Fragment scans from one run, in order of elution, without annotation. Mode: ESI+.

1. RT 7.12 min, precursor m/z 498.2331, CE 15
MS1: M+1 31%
374.1496 17
373.1545 23
373.1439 16
299.1223 18
299.1157 15
298.1187 100
298.1111 17
280.1083 27
248.0923 11
237.1023 15
227.0361 10
201.9868 10
194.0743 13
166.0874 11
164.0709 20
163.0855 14
136.0762 11
131.0854 10

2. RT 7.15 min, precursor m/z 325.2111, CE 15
315.1594 39
308.1098 33
307.2468 45
269.1707 36
257.0825 27
237.1623 33
227.8878 100
209.8789 37
201.1659 29
190.1203 33
175.0132 48
173.1316 60
163.0733 29
155.9032 52
152.0693 35
147.1140 32
145.0998 84
109.0646 29

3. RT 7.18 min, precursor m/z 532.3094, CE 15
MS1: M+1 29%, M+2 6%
532.3148 100
486.7987 34
485.1976 28
461.4874 21
444.4439 47
420.7339 27
410.1501 21
377.0237 46
363.3735 28
359.2174 60
347.3251 30
297.2145 25
297.2072 57
287.8794 62
193.7705 28
189.0188 31
136.0755 34
128.8316 87

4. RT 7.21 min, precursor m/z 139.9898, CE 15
128.0612 96
115.0560 100
100.9586 96

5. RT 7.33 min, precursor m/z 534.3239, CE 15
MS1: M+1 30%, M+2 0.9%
534.3275 41
530.2587 5
516.3037 5
499.2305 13
494.5464 7
434.7914 23
406.7542 13
389.9224 13
369.1295 8
361.2401 5
359.2259 15
358.2972 7
296.7202 100
251.0628 6
216.1476 5
198.1951 6
166.0847 6
138.0567 6

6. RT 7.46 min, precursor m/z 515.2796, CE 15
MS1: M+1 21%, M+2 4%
515.2808 32
502.1136 10
478.9109 13
411.0584 9
406.0948 100
376.3923 12
372.3864 11
361.0880 9
340.2538 35
339.2911 21
339.2507 96
310.9673 92
303.2190 10
240.0765 13
212.1298 11
192.0206 10
182.0137 76
156.0397 9

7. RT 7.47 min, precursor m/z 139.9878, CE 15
111.5414 100
100.3498 38

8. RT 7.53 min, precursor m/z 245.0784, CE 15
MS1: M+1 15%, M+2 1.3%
204.0853 44
187.9930 65
172.9765 71
158.9732 62
148.9181 100
126.0897 56
123.1031 41
118.9792 44
116.9594 53

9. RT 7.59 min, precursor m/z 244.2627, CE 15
203.1749 52
187.0865 48
185.1293 76
167.0693 89
131.9508 59
124.0767 66
119.0859 100
110.9804 72
100.9664 48

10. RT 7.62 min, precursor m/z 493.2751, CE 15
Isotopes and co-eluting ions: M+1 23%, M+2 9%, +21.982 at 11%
493.2750 100
476.2649 10
475.2657 38
431.3174 8
425.1083 6
406.9921 6
375.1971 5
348.0319 5
325.1306 5
296.8576 6
274.9565 6
267.0987 9
246.9908 5
246.2315 5
240.0735 8
234.1371 11
223.2683 6
202.8614 6

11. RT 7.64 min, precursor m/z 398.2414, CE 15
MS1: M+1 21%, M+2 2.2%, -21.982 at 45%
398.2414 100

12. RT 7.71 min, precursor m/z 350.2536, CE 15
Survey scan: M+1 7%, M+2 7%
288.1237 11
286.2075 14
273.8472 10
272.2874 100
230.1379 11
228.9439 9
227.0885 14
226.1206 31
171.1205 25
152.0807 10
149.1323 11
134.1014 16
133.1068 17
128.0169 10
127.0567 13
119.0502 13
115.0968 27
101.9846 18

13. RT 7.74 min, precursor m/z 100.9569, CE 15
100.0760 100

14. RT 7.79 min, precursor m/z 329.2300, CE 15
329.2273 100
306.2328 35
289.1121 16
268.2095 23
264.2348 20
254.2438 19
228.0829 15
223.1283 17
220.8765 37
205.0534 19
187.1257 61
172.8922 16
165.0724 23
155.8941 15
148.0420 23
146.0613 15
137.0021 29
129.9799 22

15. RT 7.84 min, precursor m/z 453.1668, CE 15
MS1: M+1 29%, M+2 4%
453.1662 100
427.9848 16
348.8879 18
323.1100 24
318.1895 18
314.2260 20
306.0696 17
281.1486 66
272.9328 15
268.2449 17
255.2075 17
236.8673 15
215.1040 18
212.8723 16
201.0298 33
199.2412 25
183.0463 18
156.9803 23

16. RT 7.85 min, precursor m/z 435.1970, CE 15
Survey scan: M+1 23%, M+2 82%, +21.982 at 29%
427.0569 43
355.1147 30
354.1775 100
353.1632 23
350.1790 30
340.2054 38
327.6849 48
313.1205 39
287.1033 38
264.9743 28
259.1666 39
246.8010 39
199.0221 38
195.0379 26
175.8659 44
172.0851 36
164.9196 54
161.1452 48

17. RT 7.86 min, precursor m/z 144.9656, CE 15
133.0909 100
120.0426 38
117.0576 30

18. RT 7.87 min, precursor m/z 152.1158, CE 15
137.0816 80
121.0312 100

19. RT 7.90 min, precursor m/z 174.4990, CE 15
144.0814 100
132.0816 94
117.0552 88

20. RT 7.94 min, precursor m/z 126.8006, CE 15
110.2644 100

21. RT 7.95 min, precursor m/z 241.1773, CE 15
224.9181 45
199.9248 100
186.1236 67
145.9672 94

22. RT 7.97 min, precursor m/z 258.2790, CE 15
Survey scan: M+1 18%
258.2821 100
222.8525 47
221.2600 50
220.0030 40
214.2619 43
213.1115 71
207.9428 53
203.9626 43
199.1466 53
198.0783 62
197.9276 60
183.9474 44
152.9160 43
144.1063 46
132.0816 41
131.0489 49
128.9496 59
109.0991 68

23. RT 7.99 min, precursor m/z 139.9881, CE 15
134.8871 100

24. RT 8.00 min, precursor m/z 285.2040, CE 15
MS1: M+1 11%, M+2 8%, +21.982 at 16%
280.0656 79
245.8831 79
241.2357 96
240.2358 67
227.0791 62
206.1553 88
199.8725 96
184.8898 100
174.8587 82
128.9698 88
117.9614 67
115.8479 88

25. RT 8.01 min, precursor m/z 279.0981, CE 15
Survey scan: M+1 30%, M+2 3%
279.0945 92
265.2724 22
224.1104 27
216.0429 19
202.0521 28
201.0455 58
173.0571 21
171.0349 44
156.8949 30
154.0776 25
153.9542 41
135.8704 33
134.0962 100
122.0751 19

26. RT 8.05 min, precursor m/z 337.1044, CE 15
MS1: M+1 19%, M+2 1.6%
337.1049 49
321.2929 5
319.2384 10
254.8283 4
239.1815 4
238.1364 9
226.1287 6
222.1442 7
186.8934 5
170.0384 5
137.1810 100
110.9706 4
108.0785 7

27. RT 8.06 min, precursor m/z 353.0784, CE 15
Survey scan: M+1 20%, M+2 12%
335.2243 41
261.1826 41
233.1523 91
230.1402 43
215.1832 73
210.8786 43
199.0563 48
186.9082 52
174.1341 52
171.1159 100
166.8882 66
166.0789 55
160.0730 80
142.0742 61
129.0685 73
117.0669 95
105.0686 42
101.0267 66

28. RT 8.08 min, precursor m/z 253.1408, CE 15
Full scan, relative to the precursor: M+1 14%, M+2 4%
225.1483 14
193.1344 10
166.0803 9
160.0383 16
152.9012 7
141.0891 13
130.0673 9
121.1616 100
119.0819 9

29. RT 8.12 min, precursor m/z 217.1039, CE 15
217.1059 86
207.9718 35
205.1592 56
199.9309 37
174.1310 61
174.1060 75
143.0728 100
111.1137 61

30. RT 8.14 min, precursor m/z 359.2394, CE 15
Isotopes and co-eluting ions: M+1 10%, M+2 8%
359.2395 100
322.1496 1
303.9188 1
301.1131 1
300.9548 1
251.0316 1

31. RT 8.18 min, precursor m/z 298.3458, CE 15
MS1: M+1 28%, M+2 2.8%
298.3502 100
281.0512 20
254.1066 37
253.1677 20
242.8338 24
235.9728 30
228.1126 34
198.1285 37
197.1349 22
196.1190 30
187.2240 36
186.2247 24
176.8553 20
173.8813 22
162.9339 21
159.0833 21
156.1719 24
125.8719 36

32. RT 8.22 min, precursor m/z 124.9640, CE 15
124.0893 100

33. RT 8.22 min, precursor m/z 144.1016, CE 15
144.1010 100

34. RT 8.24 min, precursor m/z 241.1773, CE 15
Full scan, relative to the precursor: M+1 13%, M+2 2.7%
237.8668 35
220.8327 33
215.8284 43
198.1467 34
187.1803 30
184.0570 35
168.0026 30
162.9060 27
155.8694 34
153.8942 26
148.8875 49
139.8592 100
135.0138 25
125.8744 26
124.0980 31
118.0076 33
104.0385 25
102.9690 36

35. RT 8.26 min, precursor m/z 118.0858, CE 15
118.0836 100

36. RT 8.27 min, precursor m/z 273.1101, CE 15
232.1851 47
186.0249 56
172.1112 44
170.0826 83
157.1006 50
154.0648 44
134.9732 62
132.0816 59
115.0538 100
101.8800 50

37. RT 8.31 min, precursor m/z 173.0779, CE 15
144.0984 10
129.5619 16
129.0474 8
118.5829 100
118.0659 21

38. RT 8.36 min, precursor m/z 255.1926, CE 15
220.1231 68
212.0947 55
209.0437 68
203.0991 44
178.0812 56
170.0885 47
168.0989 44
168.0614 59
150.0483 100
135.0910 88

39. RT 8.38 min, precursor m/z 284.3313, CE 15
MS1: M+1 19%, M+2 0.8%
284.3308 100
279.0010 4
276.0801 5
269.8991 5
269.0853 4
265.0463 4
247.0561 4
246.8433 3
235.7886 3
217.0120 4
210.8324 4
189.8011 4
188.0456 5
169.8822 4
152.8517 4
143.0916 34
135.0984 4
112.8620 4

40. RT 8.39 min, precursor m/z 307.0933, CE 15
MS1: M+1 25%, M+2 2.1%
292.1176 15
289.1342 100
264.2099 23
264.1055 28
252.1539 26
226.9095 31
226.8829 14
180.0941 19
173.1098 40
172.1123 17
165.0698 41
157.0770 14
151.1440 25
150.0965 20
143.0870 25
121.0406 14
110.0597 16

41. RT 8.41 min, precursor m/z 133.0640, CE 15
100.9578 100

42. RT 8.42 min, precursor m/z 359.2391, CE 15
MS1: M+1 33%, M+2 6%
359.2418 81
282.0386 30
263.1281 36
240.2695 28
232.9042 42
227.0315 44
189.8180 28
171.1503 44
164.9202 100
160.9681 31
158.0943 36
119.0855 81
113.0745 36

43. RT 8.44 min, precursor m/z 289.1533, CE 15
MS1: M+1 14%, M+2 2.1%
280.9356 71
278.8808 78
271.0695 67
268.3316 78
259.1964 87
232.7810 89
198.0778 100
173.1122 84
166.1494 76
156.1379 100
155.9522 78
152.1298 69
151.1211 78
144.9958 84
143.0788 91
141.8232 82
137.1299 67
116.9991 96

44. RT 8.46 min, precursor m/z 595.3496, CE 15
595.3581 100
595.3466 41
588.8783 11
530.6431 11
462.9366 21
459.9090 14
419.2787 25
402.7173 10
374.1564 10
359.1248 23
323.3984 26
316.7901 12
311.1208 16
197.1259 11
165.0553 15
148.9247 11
140.0708 12
121.0758 16

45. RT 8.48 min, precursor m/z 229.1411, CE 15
229.1373 56
218.1149 59
189.1172 100
177.1244 50
145.8681 44
133.0798 53
132.0832 53

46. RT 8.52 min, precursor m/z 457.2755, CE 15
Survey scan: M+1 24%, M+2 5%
457.2756 100
143.1295 1

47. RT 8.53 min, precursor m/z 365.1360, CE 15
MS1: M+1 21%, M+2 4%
365.1324 93
339.6794 22
324.3252 100
225.0531 25
222.9061 39
216.8379 28
186.8967 30
184.8895 13
180.9052 13
151.9884 28
120.0820 20

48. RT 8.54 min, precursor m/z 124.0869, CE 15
124.0943 100

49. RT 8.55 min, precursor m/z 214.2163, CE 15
176.9138 50
176.1166 100
133.0992 39
132.0789 66
122.0969 58
119.0497 53

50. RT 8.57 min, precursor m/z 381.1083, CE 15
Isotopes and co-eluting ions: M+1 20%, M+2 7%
374.1849 11
372.2344 9
370.0934 79
338.7228 9
317.7733 100
311.0399 17
272.2635 12
271.1238 10
247.9844 9
244.8465 10
237.2032 15
230.2577 16
223.9040 9
209.9309 14
201.9912 10
190.9022 13
139.9475 9
110.9895 12

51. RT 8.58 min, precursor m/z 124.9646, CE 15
119.7248 100

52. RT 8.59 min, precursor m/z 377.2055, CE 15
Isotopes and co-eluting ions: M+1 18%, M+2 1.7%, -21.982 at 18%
377.2022 100
296.8571 16
271.2045 17
269.8836 89
267.1828 17
233.1761 16
229.1075 41
198.8924 18
147.8330 29
123.0922 22

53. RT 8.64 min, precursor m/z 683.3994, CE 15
683.3976 100
681.3863 7
660.0364 7
659.3347 3
646.6448 6
639.7510 4
638.0081 4
637.7270 7
632.5875 4
596.4481 3
544.6503 6
524.8170 4
443.3413 12
389.4074 3
388.2562 4
346.8600 3
218.0206 3
133.0879 3

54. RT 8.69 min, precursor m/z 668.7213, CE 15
668.7299 100
668.7176 91
645.3766 47
645.0288 31
635.3527 24
625.0331 45
624.7054 49
571.1730 22
538.7609 24
521.7208 28
495.8506 29
480.8267 21
440.8603 19
435.2248 23
431.2961 26
405.1156 24
260.8162 22
213.9001 25

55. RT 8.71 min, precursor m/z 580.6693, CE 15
580.6715 100
566.3868 1
555.4995 3
551.3021 2
543.7137 2
542.7766 1
530.3451 2
521.9122 1
515.2867 2
507.2763 2
493.1747 2
445.2957 2
444.1592 2
422.7630 3
348.9042 1
291.2313 1
253.2356 1
247.2050 2

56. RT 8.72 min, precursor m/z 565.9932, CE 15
565.9933 100
563.5596 1
562.4817 1
551.3195 2
541.3070 1
539.2959 1
538.4119 2
537.3180 1
521.9722 1
514.2577 1
491.5463 1
417.2586 1
343.3670 1
225.9533 6
225.1255 1
218.1233 1
127.0910 7
125.8915 1

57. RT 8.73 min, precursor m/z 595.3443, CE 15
595.3434 100
585.4261 5
565.9801 5
551.6526 4
551.3255 7
551.3144 6
546.1689 5
536.9818 6
536.8160 5
490.1195 5
454.4211 8
439.2691 6
414.7633 7
407.1948 6
375.7001 6
246.1845 4
184.0712 5
114.8942 4

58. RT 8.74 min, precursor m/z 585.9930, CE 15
566.6550 26
566.3325 38
566.3226 100
565.9841 49
564.3312 59
557.3044 60
557.1280 27
541.2866 24
451.2816 32
423.2846 33
372.0365 56
354.0398 31
333.1759 50
187.1094 28
178.9660 22
162.9965 28
158.8945 22
134.0684 23

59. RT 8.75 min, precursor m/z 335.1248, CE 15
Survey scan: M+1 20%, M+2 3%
322.2496 29
294.8229 43
293.2065 45
255.1376 37
251.1279 31
234.0732 45
221.0107 100
189.9534 41
182.2351 39
159.9210 43
136.9663 32
135.0961 31
126.0805 45

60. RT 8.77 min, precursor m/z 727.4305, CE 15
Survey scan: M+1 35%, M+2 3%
727.4314 100
713.9127 1
684.8804 1
664.8627 1
603.3234 1
551.2923 1

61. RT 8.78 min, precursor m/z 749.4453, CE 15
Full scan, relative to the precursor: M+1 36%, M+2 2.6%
749.4457 100
741.5083 2
714.4138 1
714.3936 1
683.4163 1
683.4028 1
681.0850 1
669.4083 1
650.7554 1
637.8954 1
617.3435 1
588.2074 1
564.4570 1
554.1760 1
537.2853 1
339.1615 1
335.9412 3
121.0638 1

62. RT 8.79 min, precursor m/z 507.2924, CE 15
507.2973 100
495.2514 4
462.2247 4
448.2885 4
427.1877 4
419.2234 9
395.8306 5
376.1523 4
323.1152 4
280.8882 4
279.2639 4
256.8905 6
226.7905 4
223.0430 4
139.1012 8
139.0766 4
133.0128 4
112.0552 38

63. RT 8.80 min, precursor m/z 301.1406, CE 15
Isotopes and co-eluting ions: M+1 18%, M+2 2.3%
301.1410 100
279.0097 26
258.2196 39
233.1152 25
230.1196 51
212.2363 31
177.1223 39
175.1506 26

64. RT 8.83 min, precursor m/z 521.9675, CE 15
521.9724 77
505.3495 53
481.1177 56
476.3346 60
465.3230 51
463.7592 65
440.1362 49
437.8231 40
417.2659 100
398.8000 40
330.2016 44
298.8009 44
287.1493 56
283.0456 49
252.8800 44
240.1035 67
235.9897 67
107.0816 40

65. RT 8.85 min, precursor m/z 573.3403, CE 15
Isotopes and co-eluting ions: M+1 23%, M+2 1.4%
573.3397 100
570.1334 1
557.5976 1
521.1589 1
507.0509 1
463.2530 1
456.9522 1
431.9066 1
354.2913 1
345.1834 1
344.0384 1
332.1743 1
331.1711 1
281.7441 1
257.1331 1
237.2720 1
226.2221 1
185.2151 1

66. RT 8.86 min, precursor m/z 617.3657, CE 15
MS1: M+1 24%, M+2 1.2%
617.3668 100
604.7111 1
597.2744 1
595.3241 1
570.7150 1
557.1104 2
551.8422 2
523.1280 1
493.9819 2
482.1861 2
419.2225 1
393.2006 2
378.9951 2
352.1062 2
220.0544 2
183.0992 1
156.0697 1
105.0710 1

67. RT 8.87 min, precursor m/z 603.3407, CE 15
603.3400 100
585.6835 14
573.3451 19
561.2074 5
507.2721 6
498.8745 5
487.2930 5
484.9593 5
470.8858 11
450.4056 8
428.9681 5
339.1614 7
308.1753 5
298.8468 5
291.2264 6
243.1104 8
184.8881 13
123.0805 5

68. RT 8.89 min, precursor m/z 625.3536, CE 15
625.3580 100
625.3458 41
595.3566 9
591.1799 11
566.3276 13
536.7842 8
529.3081 8
465.9844 7
455.2097 12
419.2196 7
388.8181 7
378.7393 8
331.1632 7
271.1512 6
260.8474 20
191.0115 10
185.0786 7
165.0131 9

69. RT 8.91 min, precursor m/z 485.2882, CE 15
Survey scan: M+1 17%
485.2884 100
471.4821 1
468.9628 1
438.3400 1
422.4012 1
419.2314 2
406.0181 1
396.4082 1
371.8634 1
362.8059 1
360.8335 1
314.6826 1
306.9485 1
264.8174 2
243.1210 2
230.2440 1
227.1239 1
108.9613 1

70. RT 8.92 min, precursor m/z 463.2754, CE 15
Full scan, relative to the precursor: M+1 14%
463.2766 100
435.7660 1
435.2138 2
421.8338 1
405.1376 1
387.2123 1
345.1932 1
332.1714 1
322.8194 1
317.1564 2
287.1456 1
273.1382 1
259.1133 2
215.0849 1
184.8919 1
155.0665 1
125.0577 1
111.0419 2

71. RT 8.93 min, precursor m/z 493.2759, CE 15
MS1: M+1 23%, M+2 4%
463.2495 86
419.2216 55
414.1179 67
406.7810 60
400.3220 48
375.1967 64
325.2008 57
309.9180 62
309.0887 45
302.0783 71
261.1490 50
242.8510 88
222.9040 86
199.0926 45
184.8871 56
171.0358 67
155.1753 100
121.0642 71

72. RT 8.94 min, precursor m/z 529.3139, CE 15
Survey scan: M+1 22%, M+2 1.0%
529.3113 100
520.1907 4
498.9735 9
492.8506 5
489.3196 6
477.2302 7
471.7259 22
470.0522 9
457.7405 7
435.2191 8
390.2675 5
340.7745 5
322.8681 5
287.1455 6
222.9077 5
200.8630 7
170.9664 6
147.0306 5

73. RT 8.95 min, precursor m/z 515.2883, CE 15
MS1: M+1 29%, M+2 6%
497.2708 29
485.2961 25
464.2576 25
463.2722 39
446.7104 28
430.1883 75
408.2054 29
365.7987 27
364.9625 31
331.1711 28
319.2378 27
314.0275 27
287.1437 53
284.8166 25
233.9682 25
189.0146 28
137.0064 25
121.0645 100

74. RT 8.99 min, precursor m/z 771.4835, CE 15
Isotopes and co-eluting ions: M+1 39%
771.4848 100
740.7371 1
581.9280 1
479.2518 1

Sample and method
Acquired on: Waters SYNAPT G2-S
